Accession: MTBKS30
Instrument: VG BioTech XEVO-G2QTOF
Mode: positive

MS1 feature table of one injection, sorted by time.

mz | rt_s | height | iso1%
461.317 | 657 | 1.2e2 | -
591.387 | 657 | 3.4e2 | -
415.289 | 657 | 3.1e2 | 42
503.330 | 657 | 2.8e2 | -
465.381 | 657 | 2.6e2 | -
265.255 | 657 | 2.0e2 | -
570.472 | 657 | 1.9e2 | -
101.059 | 657 | 1.8e2 | -
109.103 | 657 | 1.7e2 | -
251.185 | 657 | 1.7e2 | -
245.119 | 657 | 1.6e2 | -
384.346 | 657 | 1.4e2 | -
129.053 | 657 | 1.3e2 | -
199.175 | 658 | 2.3e2 | -
503.319 | 658 | 2.0e2 | -
235.133 | 658 | 1.8e2 | -
146.978 | 658 | 1.8e2 | -
527.433 | 658 | 1.6e2 | -
182.983 | 658 | 1.5e2 | -
211.205 | 658 | 1.4e2 | -
353.206 | 658 | 1.4e2 | -
547.345 | 658 | 1.3e2 | -
429.243 | 658 | 1.2e2 | -
137.132 | 658 | 2.2e2 | -
333.308 | 658 | 2.0e2 | -
333.300 | 659 | 3.2e2 | -
421.347 | 659 | 3.2e2 | -
226.177 | 659 | 1.6e2 | -
90.504 | 659 | 1.5e2 | -
207.138 | 659 | 1.3e2 | -
371.253 | 660 | 3.3e2 | 26
293.205 | 660 | 3.2e2 | -
549.171 | 660 | 2.3e2 | -
199.204 | 660 | 1.5e2 | -
378.322 | 660 | 1.4e2 | -
167.107 | 660 | 1.2e2 | -
269.248 | 660 | 2.1e2 | -
289.141 | 660 | 1.7e2 | -
679.441 | 660 | 1.2e2 | -
367.185 | 661 | 1.6e2 | -
268.085 | 662 | 2.6e2 | -
526.433 | 662 | 1.6e2 | -
565.147 | 662 | 2.3e2 | -
563.196 | 662 | 1.2e2 | -
268.269 | 664 | 2.8e2 | -
611.321 | 664 | 2.1e2 | -
170.091 | 664 | 1.9e2 | -
590.396 | 664 | 1.6e2 | -
279.101 | 664 | 1.5e2 | -
353.206 | 665 | 2.0e2 | -
363.155 | 665 | 1.4e2 | -
130.162 | 666 | 2.0e2 | -
391.293 | 666 | 1.9e2 | -
577.199 | 666 | 1.2e2 | -
200.166 | 667 | 3.1e2 | -
525.225 | 667 | 2.2e2 | -
415.194 | 667 | 1.2e2 | -
295.226 | 668 | 3.2e2 | -
187.127 | 668 | 2.8e2 | -
235.185 | 668 | 2.6e2 | -
279.093 | 668 | 2.4e2 | -
247.240 | 668 | 1.6e2 | -
283.172 | 668 | 1.4e2 | -
353.193 | 668 | 1.2e2 | -
245.119 | 669 | 2.2e2 | -
102.091 | 669 | 1.4e2 | -
226.182 | 669 | 2.0e2 | -
151.097 | 669 | 1.7e2 | -
198.149 | 669 | 1.4e2 | -
469.265 | 669 | 1.4e2 | -
170.097 | 670 | 2.0e2 | -
365.177 | 670 | 1.4e2 | -
504.293 | 670 | 1.2e2 | -
251.187 | 672 | 2.1e2 | -
297.247 | 672 | 1.4e2 | -
112.083 | 672 | 1.3e2 | -
354.412 | 673 | 2.5e2 | -
335.205 | 673 | 2.2e2 | -
459.332 | 673 | 1.4e2 | -
207.159 | 674 | 2.8e2 | -
270.288 | 674 | 2.3e2 | -
293.211 | 674 | 2.2e2 | -
592.258 | 674 | 1.8e2 | -
189.962 | 674 | 1.8e2 | -
111.091 | 674 | 1.4e2 | -
473.324 | 674 | 1.4e2 | -
443.215 | 674 | 1.4e2 | -
501.100 | 674 | 1.4e2 | -
169.091 | 674 | 1.2e2 | -
334.310 | 675 | 1.8e2 | -
125.087 | 675 | 1.4e2 | -
129.111 | 675 | 1.3e2 | -
587.337 | 675 | 1.2e2 | -
182.192 | 675 | 1.1e2 | -
200.163 | 675 | 3.3e2 | -
142.100 | 675 | 2.6e2 | -
200.127 | 675 | 2.2e2 | -
415.177 | 675 | 1.6e2 | -
198.153 | 675 | 1.3e2 | -
200.173 | 675 | 1.2e2 | -
